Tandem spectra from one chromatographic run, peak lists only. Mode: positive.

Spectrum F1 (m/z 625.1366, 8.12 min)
m/z (Th),abundance
165.056,3
177.055,46
178.058,6
287.056,100
287.187,4
288.062,14
289.062,3
321.089,5
322.120,3
339.100,9
344.216,3

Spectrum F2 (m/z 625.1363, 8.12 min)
m/z (Th),abundance
177.055,43
178.061,3
287.056,100
288.061,16
289.059,3
321.127,2
321.169,3
339.116,7
341.122,2

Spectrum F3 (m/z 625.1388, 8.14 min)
m/z (Th),abundance
177.054,48
178.065,4
195.059,2
287.056,100
287.151,3
288.060,13
289.067,3
321.093,3
339.109,7

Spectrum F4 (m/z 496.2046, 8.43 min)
m/z (Th),abundance
67.049,4
95.092,5
107.048,4
121.063,6
131.048,6
133.066,13
133.127,3
149.063,7
151.075,100
151.146,3
152.078,21
299.132,3
300.138,4
317.170,3

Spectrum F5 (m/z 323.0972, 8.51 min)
m/z (Th),abundance
77.049,2
83.050,3
85.027,3
111.045,2
117.035,2
145.029,21
146.037,5
177.055,100
178.060,12
179.058,3
231.059,3

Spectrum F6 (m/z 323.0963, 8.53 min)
m/z (Th),abundance
83.048,4
137.061,7
145.028,30
146.037,3
177.056,100
178.058,15

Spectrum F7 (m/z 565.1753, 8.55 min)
m/z (Th),abundance
73.030,13
115.039,15
127.036,6
133.049,16
145.046,6
179.036,6
271.099,100
272.109,17
283.096,6
283.142,6
313.100,16
337.101,11
379.134,5
397.121,5

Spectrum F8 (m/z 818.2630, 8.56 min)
m/z (Th),abundance
177.059,23
277.111,6
305.102,39
306.111,11
307.090,5
323.114,100
323.222,10
324.112,22
331.230,4
339.113,4
628.088,5
804.678,4

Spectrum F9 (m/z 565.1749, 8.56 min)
m/z (Th),abundance
73.030,13
115.040,10
133.048,8
145.051,6
223.058,6
271.095,100
272.102,22
272.154,10
313.113,15
313.176,7
337.111,8
349.113,6
397.123,5
416.130,5

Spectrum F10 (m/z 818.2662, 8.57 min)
m/z (Th),abundance
177.053,11
229.151,3
305.106,34
306.114,3
323.112,100
324.119,19
325.113,3
339.100,5
452.278,3

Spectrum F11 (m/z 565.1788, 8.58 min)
m/z (Th),abundance
73.028,17
85.028,13
97.033,9
115.045,7
127.039,9
133.052,18
145.062,5
223.067,6
271.098,100
272.103,12
283.098,9
313.099,8
337.109,15
397.121,6

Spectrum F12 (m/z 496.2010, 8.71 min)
m/z (Th),abundance
81.071,4
95.083,3
105.069,15
123.081,18
131.053,3
133.065,47
149.057,13
151.075,100
152.085,7
153.089,3
165.058,4
169.089,7
191.071,3
311.220,3

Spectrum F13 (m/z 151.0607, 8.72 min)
m/z (Th),abundance
65.036,7
67.054,13
77.036,10
77.057,7
79.053,24
81.034,11
93.072,10
103.054,7
105.070,9
107.049,100
108.056,73
121.065,16
122.070,13
123.080,77

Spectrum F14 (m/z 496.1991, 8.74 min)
m/z (Th),abundance
105.071,21
107.081,4
116.078,3
123.081,21
124.102,6
131.055,7
133.065,48
134.068,5
147.047,4
149.057,6
151.076,100
152.080,10
169.080,7
247.089,3

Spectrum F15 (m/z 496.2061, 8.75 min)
m/z (Th),abundance
95.084,5
105.069,16
123.080,23
124.082,5
133.065,51
134.072,5
135.116,3
147.043,7
149.067,4
151.076,100
169.092,7
295.126,4
312.119,3
328.706,6

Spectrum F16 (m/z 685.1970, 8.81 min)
m/z (Th),abundance
121.059,2
131.046,9
149.073,2
163.038,7
177.055,100
178.057,13
179.067,2
181.053,6
195.083,3
236.148,3
321.124,4
329.140,2
339.106,19
340.101,4

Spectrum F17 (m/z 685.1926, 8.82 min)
m/z (Th),abundance
131.049,9
145.025,2
163.040,3
177.055,100
178.057,9
181.051,10
195.064,2
321.092,5
329.104,3
339.107,20
340.105,3

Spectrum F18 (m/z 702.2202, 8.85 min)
m/z (Th),abundance
131.053,3
163.038,3
177.056,100
178.059,10
181.049,4
188.239,3
195.040,3
255.110,3
292.194,2
311.088,5
321.110,7
339.105,16
340.114,4
685.214,4

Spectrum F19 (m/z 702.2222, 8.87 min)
m/z (Th),abundance
131.047,4
135.051,4
177.055,100
178.059,12
181.048,7
182.067,3
195.078,4
299.201,3
321.092,4
333.201,3
339.105,22
340.110,5
685.208,8
685.285,4

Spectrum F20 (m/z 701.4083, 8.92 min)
m/z (Th),abundance
177.053,35
251.181,7
269.189,25
279.179,7
287.206,15
297.185,33
298.187,8
299.198,6
315.195,100
316.196,31
317.207,9
333.203,55
334.211,12
335.221,8

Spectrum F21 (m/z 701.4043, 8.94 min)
m/z (Th),abundance
177.056,16
241.193,4
251.199,4
269.198,10
287.196,14
297.185,33
298.192,8
315.196,100
316.199,22
317.210,6
333.207,56
334.212,15
335.229,6
339.113,4

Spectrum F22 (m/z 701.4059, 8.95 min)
m/z (Th),abundance
177.055,15
269.188,16
279.177,10
287.204,10
297.187,46
298.183,5
299.194,6
315.197,100
316.197,16
317.204,9
333.202,50
334.212,18
334.269,8
335.218,12

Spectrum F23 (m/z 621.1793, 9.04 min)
m/z (Th),abundance
121.064,3
131.047,12
132.057,2
149.056,4
163.039,100
164.043,7
177.072,3
181.046,4
279.099,5
280.100,2
307.088,6
325.098,12
326.105,2
385.241,2

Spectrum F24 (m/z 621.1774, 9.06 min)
m/z (Th),abundance
131.049,18
145.025,4
149.062,4
163.040,100
164.042,9
177.050,3
177.081,3
181.048,7
279.105,4
307.084,4
315.088,4
325.097,13
477.271,3

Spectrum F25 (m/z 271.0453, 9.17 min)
m/z (Th),abundance
147.050,68
153.014,100
158.101,51
171.121,45
199.071,79

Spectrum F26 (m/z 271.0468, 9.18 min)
m/z (Th),abundance
119.049,37
153.019,100
199.075,44
269.224,24

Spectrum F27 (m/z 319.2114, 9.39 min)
m/z (Th),abundance
71.047,27
91.056,21
105.070,77
107.086,37
109.101,25
127.113,26
131.085,53
133.100,34
143.085,45
145.103,65
157.100,22
185.131,23
187.148,100
199.145,24

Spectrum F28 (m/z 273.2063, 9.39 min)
m/z (Th),abundance
79.054,16
91.054,37
93.068,12
99.043,13
105.071,100
117.070,17
119.087,14
131.084,34
133.103,13
143.085,24
145.104,20
159.117,17
187.145,19
211.152,15

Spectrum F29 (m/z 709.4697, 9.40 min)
m/z (Th),abundance
127.110,4
131.085,3
145.104,3
147.045,3
255.209,15
256.213,6
273.222,75
274.226,15
301.217,100
302.220,22
303.231,3
319.227,91
320.229,24
337.237,6

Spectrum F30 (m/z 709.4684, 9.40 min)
m/z (Th),abundance
127.113,4
131.085,4
199.146,3
255.211,15
256.214,3
273.221,61
274.226,11
301.216,100
302.217,20
319.227,94
320.230,18
337.242,5

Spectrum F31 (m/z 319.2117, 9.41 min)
m/z (Th),abundance
69.070,21
71.048,25
95.084,19
105.070,70
109.102,19
127.110,23
131.086,60
133.102,26
143.085,47
145.101,49
157.101,26
171.115,27
187.149,100
199.148,24

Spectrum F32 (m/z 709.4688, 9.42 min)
m/z (Th),abundance
127.113,2
131.085,3
145.101,3
255.211,13
256.217,3
273.221,57
274.228,10
301.215,100
302.219,21
303.221,2
319.228,89
320.230,18
337.236,3

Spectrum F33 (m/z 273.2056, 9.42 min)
m/z (Th),abundance
69.068,14
71.050,14
91.054,53
105.071,100
109.100,17
117.069,19
119.084,14
131.086,35
133.105,16
143.086,45
145.102,35
151.038,13
157.104,23
187.150,46

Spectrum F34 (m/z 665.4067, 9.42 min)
m/z (Th),abundance
127.111,4
131.087,5
145.100,4
159.117,4
255.208,26
256.210,4
273.222,55
274.228,11
275.167,15
293.176,10
301.215,100
302.216,20
319.227,72
320.229,16

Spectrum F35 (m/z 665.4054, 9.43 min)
m/z (Th),abundance
127.111,8
131.087,5
145.100,6
159.117,4
255.209,26
273.222,67
274.223,10
275.165,9
293.177,12
294.174,5
301.217,100
302.222,20
319.225,71
320.226,16

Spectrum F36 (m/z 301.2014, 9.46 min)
m/z (Th),abundance
71.047,15
81.069,17
91.057,26
93.070,21
95.084,25
105.070,38
107.085,16
119.087,21
133.100,20
143.084,23
145.100,35
147.079,27
187.148,34
286.049,100

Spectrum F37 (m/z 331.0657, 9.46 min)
m/z (Th),abundance
67.053,16
81.070,16
105.070,25
109.065,24
123.085,16
133.102,16
161.057,18
228.115,13
229.119,17
270.045,24
301.035,16
315.052,100
316.059,35
317.095,15

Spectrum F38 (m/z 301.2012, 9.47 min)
m/z (Th),abundance
91.056,18
93.070,20
95.087,16
105.070,38
107.088,14
109.102,14
131.087,20
133.101,25
145.101,22
147.079,27
187.151,32
199.145,18
286.048,100
287.053,17

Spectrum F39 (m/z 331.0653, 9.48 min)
m/z (Th),abundance
81.070,42
93.070,31
95.086,30
123.114,29
135.119,29
159.116,43
213.127,29
241.117,30
269.188,42
270.048,32
315.047,100
315.102,33
315.193,28
316.053,73

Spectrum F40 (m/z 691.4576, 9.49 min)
m/z (Th),abundance
123.116,4
145.104,4
187.132,5
245.164,5
255.208,19
273.162,4
273.220,55
274.228,7
283.193,4
301.214,100
302.221,20
319.227,69
320.229,16
337.231,7

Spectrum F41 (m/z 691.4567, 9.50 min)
m/z (Th),abundance
145.115,5
159.120,5
177.050,3
199.143,5
255.218,14
273.219,40
274.227,11
275.247,3
301.215,100
302.223,21
319.225,61
320.234,14
337.115,3
337.239,3

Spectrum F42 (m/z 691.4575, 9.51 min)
m/z (Th),abundance
131.082,8
145.104,3
159.117,3
187.178,3
232.146,3
255.214,9
273.220,41
274.225,17
284.204,3
301.216,100
302.221,21
319.229,69
320.234,12
337.242,3

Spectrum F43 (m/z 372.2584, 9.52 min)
m/z (Th),abundance
105.071,27
127.114,35
131.087,53
133.099,21
143.088,31
145.106,43
159.116,24
187.147,60
199.145,34
255.211,68
273.223,100
274.223,23
301.215,94
302.218,27

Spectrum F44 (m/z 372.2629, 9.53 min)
m/z (Th),abundance
109.102,19
127.111,42
131.084,39
145.101,48
157.100,20
171.115,24
187.149,39
199.150,28
201.162,22
255.210,66
273.221,100
274.227,34
301.217,75
302.220,24

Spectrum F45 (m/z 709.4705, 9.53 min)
m/z (Th),abundance
255.212,9
273.221,42
274.223,7
301.216,100
302.221,19
319.226,83
320.229,22
337.237,8

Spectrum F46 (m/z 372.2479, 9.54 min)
m/z (Th),abundance
105.070,28
127.113,35
131.088,31
133.100,24
145.102,45
157.099,17
171.112,28
187.149,54
199.150,27
255.210,53
273.220,100
274.225,22
301.215,79
302.221,25

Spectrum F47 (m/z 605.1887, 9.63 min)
m/z (Th),abundance
91.053,5
103.052,4
131.052,13
132.051,7
147.046,100
148.044,11
149.066,10
165.055,6
279.100,8
280.117,5
291.098,15
309.096,15
310.090,4
439.235,5

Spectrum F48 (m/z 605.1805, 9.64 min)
m/z (Th),abundance
119.048,2
121.065,2
131.052,11
147.044,100
148.046,18
149.059,4
165.056,10
187.118,2
279.103,4
291.079,5
291.112,5
291.182,2
309.104,14
376.230,2

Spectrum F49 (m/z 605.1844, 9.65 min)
m/z (Th),abundance
119.049,3
131.050,15
132.051,3
147.044,100
148.049,8
149.056,3
165.053,8
279.099,6
291.088,7
309.100,13

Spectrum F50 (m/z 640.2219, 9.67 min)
m/z (Th),abundance
131.050,14
132.055,8
147.045,100
147.116,3
148.046,13
149.056,10
165.056,13
229.098,3
279.107,18
280.109,6
291.093,5
309.097,27
310.105,9
311.098,4

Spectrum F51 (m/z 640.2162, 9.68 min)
m/z (Th),abundance
131.049,16
147.042,100
148.047,15
149.065,7
165.055,11
279.106,15
280.111,4
291.087,5
293.100,4
309.094,32
310.105,9

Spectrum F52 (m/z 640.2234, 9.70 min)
m/z (Th),abundance
119.047,3
131.048,16
147.044,100
148.046,11
149.063,5
165.057,14
173.054,3
279.105,9
291.077,4
309.098,19
310.101,4
347.211,4
456.898,3

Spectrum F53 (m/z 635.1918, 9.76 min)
m/z (Th),abundance
121.060,6
131.050,9
149.053,5
177.055,100
178.056,14
339.109,14
340.113,9

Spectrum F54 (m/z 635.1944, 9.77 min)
m/z (Th),abundance
131.050,8
145.031,2
150.079,2
177.054,100
178.060,17
195.065,4
279.101,4
321.095,7
339.108,16
340.108,4
340.151,2

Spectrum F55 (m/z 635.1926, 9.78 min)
m/z (Th),abundance
131.050,11
132.050,2
149.061,3
177.055,100
178.058,11
279.099,5
280.107,2
321.092,6
339.104,15
340.116,4

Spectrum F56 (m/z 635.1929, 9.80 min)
m/z (Th),abundance
131.050,9
177.055,100
178.058,10
279.101,5
321.095,4
339.110,14
340.113,3

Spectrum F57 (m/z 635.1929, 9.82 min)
m/z (Th),abundance
131.050,9
177.055,100
178.058,10
195.065,2
279.100,6
321.099,5
339.107,12
340.111,3

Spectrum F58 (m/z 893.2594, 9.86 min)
m/z (Th),abundance
163.039,11
164.042,3
325.093,19
326.090,5
423.143,100
424.144,21
425.135,2
431.110,3
471.159,3
593.177,3
594.172,2
747.248,5

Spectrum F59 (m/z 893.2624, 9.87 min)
m/z (Th),abundance
163.041,9
309.099,3
319.078,3
325.091,21
326.091,4
405.137,3
423.143,100
423.313,2
424.148,21
425.147,3
431.116,3
593.171,3
747.234,5
748.228,2

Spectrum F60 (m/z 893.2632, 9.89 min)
m/z (Th),abundance
163.039,13
325.092,22
326.101,2
423.145,100
424.144,22
425.148,4
593.162,3
747.219,4

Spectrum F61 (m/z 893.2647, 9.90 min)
m/z (Th),abundance
163.038,16
275.090,2
319.078,2
325.096,23
326.096,4
405.135,2
423.144,100
424.147,24
425.152,5
593.162,3
747.223,5
748.219,3

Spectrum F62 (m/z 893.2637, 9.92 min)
m/z (Th),abundance
163.039,16
319.079,3
325.095,23
326.098,3
405.132,4
405.178,3
423.143,100
423.295,3
424.147,24
425.149,3
569.204,3
593.168,3
747.247,5
748.249,3

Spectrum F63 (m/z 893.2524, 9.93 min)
m/z (Th),abundance
147.065,3
163.039,12
325.090,19
326.093,5
405.127,3
423.144,100
424.148,25
425.158,2
455.123,2
471.173,2
569.187,2
593.170,3
747.219,5
748.196,2

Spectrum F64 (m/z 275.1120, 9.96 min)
m/z (Th),abundance
91.055,33
92.054,7
93.081,5
113.057,5
115.054,5
117.071,100
118.073,9
125.026,11
131.079,5
151.144,6
153.082,5
166.068,8
183.081,5
257.107,9

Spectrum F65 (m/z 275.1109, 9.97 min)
m/z (Th),abundance
65.053,4
91.057,24
92.058,4
105.061,6
115.050,11
117.070,100
118.071,8
123.044,5
125.025,6
131.083,8
141.055,12
153.014,8
166.056,4

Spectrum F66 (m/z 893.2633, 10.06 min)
m/z (Th),abundance
85.027,2
163.041,17
319.081,3
325.087,19
326.093,6
405.128,3
423.140,100
424.148,16
425.150,4
455.125,2
569.201,3
570.295,2
747.221,5
748.296,2

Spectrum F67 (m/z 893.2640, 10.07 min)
m/z (Th),abundance
147.066,2
163.040,15
309.098,3
325.089,26
326.090,3
405.137,3
423.144,100
424.148,27
425.148,4
569.208,3
747.230,3
748.237,2

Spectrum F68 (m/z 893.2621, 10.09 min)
m/z (Th),abundance
131.055,2
163.040,13
319.078,2
325.094,25
326.094,5
423.144,100
424.146,26
425.152,4
471.150,2
569.192,3
747.240,3
748.254,2

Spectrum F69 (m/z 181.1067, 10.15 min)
m/z (Th),abundance
69.072,13
77.038,13
79.056,22
81.073,15
91.053,23
93.069,54
95.085,20
105.069,17
107.086,100
119.086,19
121.102,43
135.117,71
139.077,17
163.112,32

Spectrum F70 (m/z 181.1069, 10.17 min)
m/z (Th),abundance
67.056,22
77.038,17
79.053,34
81.071,29
91.054,39
93.070,81
95.087,41
105.070,35
107.085,100
119.085,19
121.066,21
121.101,62
135.117,68
163.112,18

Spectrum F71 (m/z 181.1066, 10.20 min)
m/z (Th),abundance
67.052,17
79.054,35
81.070,16
91.054,42
93.071,67
95.087,31
105.069,39
107.085,100
119.085,24
121.065,20
121.101,53
135.117,61
145.099,15
163.111,28

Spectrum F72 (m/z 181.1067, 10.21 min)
m/z (Th),abundance
77.039,25
79.054,55
81.069,21
91.054,48
93.070,91
95.085,41
105.069,35
107.086,100
119.085,28
121.067,16
121.102,74
135.117,64
145.100,19
163.112,28

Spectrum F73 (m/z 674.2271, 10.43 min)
m/z (Th),abundance
131.049,24
132.050,4
132.086,3
149.060,9
163.039,100
164.046,6
181.053,5
190.157,3
293.094,9
311.094,18
312.098,4
326.122,3
329.123,7
459.143,4

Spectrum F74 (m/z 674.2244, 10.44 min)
m/z (Th),abundance
131.048,18
135.043,3
149.059,9
163.039,100
164.043,8
181.051,10
182.057,2
293.080,9
294.073,2
311.093,19
312.097,3
329.104,3
459.259,3
477.377,2

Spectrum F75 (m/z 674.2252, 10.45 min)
m/z (Th),abundance
131.050,19
132.050,2
135.043,4
149.066,4
163.040,100
164.042,7
181.050,11
218.187,2
293.082,3
294.083,2
311.096,24
312.099,8
329.109,3
459.148,3

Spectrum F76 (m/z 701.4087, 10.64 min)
m/z (Th),abundance
241.198,3
269.194,4
287.205,6
288.201,3
297.189,13
298.195,3
315.196,100
316.203,25
317.202,3
333.207,51
334.210,17
335.208,3
351.237,3

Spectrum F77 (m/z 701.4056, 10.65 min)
m/z (Th),abundance
269.198,2
287.202,5
297.186,14
315.196,100
316.201,19
317.204,4
333.207,71
334.214,19
335.218,2

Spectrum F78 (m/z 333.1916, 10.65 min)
m/z (Th),abundance
81.069,57
93.070,100
95.087,58
105.069,52
107.085,45
109.102,47
121.099,53
133.102,41
135.116,70
145.103,51
157.100,40
203.102,40
241.197,47
269.192,55

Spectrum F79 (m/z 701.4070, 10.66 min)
m/z (Th),abundance
269.188,3
287.202,7
297.184,11
298.182,4
315.195,100
316.199,20
317.207,3
333.207,77
334.211,17
335.208,3

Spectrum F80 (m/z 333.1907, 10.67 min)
m/z (Th),abundance
81.070,32
93.070,100
95.086,45
105.070,32
107.087,32
119.085,32
121.101,46
131.086,30
133.101,33
145.102,32
203.109,35
241.195,48
269.190,39
279.172,28

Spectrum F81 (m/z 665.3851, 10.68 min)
m/z (Th),abundance
135.112,6
205.115,7
206.241,7
269.190,12
287.198,24
288.213,6
297.184,70
298.190,11
298.271,6
315.196,100
316.198,23
333.201,19
373.198,7
583.381,5

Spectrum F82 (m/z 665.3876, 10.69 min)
m/z (Th),abundance
269.187,18
271.212,5
279.181,6
280.175,5
282.253,6
287.195,12
288.206,7
297.186,41
298.195,15
315.195,100
316.197,26
333.210,14
583.393,6
611.383,10

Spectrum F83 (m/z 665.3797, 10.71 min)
m/z (Th),abundance
154.931,6
241.198,10
251.178,7
265.136,5
269.179,9
287.197,14
297.185,47
298.183,15
315.198,100
315.361,6
316.198,15
333.149,6
333.201,10
334.239,6

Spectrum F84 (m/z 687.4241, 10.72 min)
m/z (Th),abundance
245.147,5
255.209,16
273.222,7
287.198,7
297.179,9
298.179,6
301.214,100
302.230,18
305.207,6
315.194,75
316.201,16
319.230,7
333.207,44
334.205,19

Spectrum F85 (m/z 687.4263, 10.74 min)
m/z (Th),abundance
95.082,5
255.209,15
256.209,4
273.219,5
283.218,6
287.202,6
297.187,11
301.214,100
302.223,21
315.197,71
316.203,13
319.229,13
333.206,46
334.214,10

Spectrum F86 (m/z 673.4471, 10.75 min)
m/z (Th),abundance
107.085,2
109.101,2
245.153,3
255.210,17
256.216,3
273.220,6
283.205,4
301.216,100
302.220,20
319.226,12
320.227,2

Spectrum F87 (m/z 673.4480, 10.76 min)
m/z (Th),abundance
149.133,2
245.153,3
255.211,16
256.214,3
273.221,4
283.206,4
301.216,100
302.220,21
319.227,11
320.230,2

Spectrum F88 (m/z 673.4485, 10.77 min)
m/z (Th),abundance
245.154,4
255.211,15
256.214,3
273.221,5
283.206,4
301.216,100
302.219,21
319.227,12
320.229,2

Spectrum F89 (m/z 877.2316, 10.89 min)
m/z (Th),abundance
303.050,4
309.077,4
325.090,8
347.099,6
407.110,53
408.133,10
729.188,4
730.219,4
731.192,100
732.198,41
733.190,8
814.932,4

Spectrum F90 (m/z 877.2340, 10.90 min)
m/z (Th),abundance
149.088,4
325.058,4
325.097,9
407.116,34
408.118,9
549.399,3
730.279,4
731.195,100
732.201,49
733.200,7
733.339,5

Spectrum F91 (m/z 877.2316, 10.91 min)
m/z (Th),abundance
265.081,3
325.088,7
407.108,49
408.115,14
408.218,5
409.119,5
409.164,4
669.325,5
731.190,100
731.580,3
732.198,65
733.211,12
877.231,5

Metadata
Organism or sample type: Eremophila micrantha
Instrument: micrOTOF-Q II
Preparation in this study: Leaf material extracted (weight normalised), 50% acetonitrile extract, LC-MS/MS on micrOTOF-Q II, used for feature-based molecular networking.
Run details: phylogenetic clade: h; setting: eremean; material: leaf extract
Study: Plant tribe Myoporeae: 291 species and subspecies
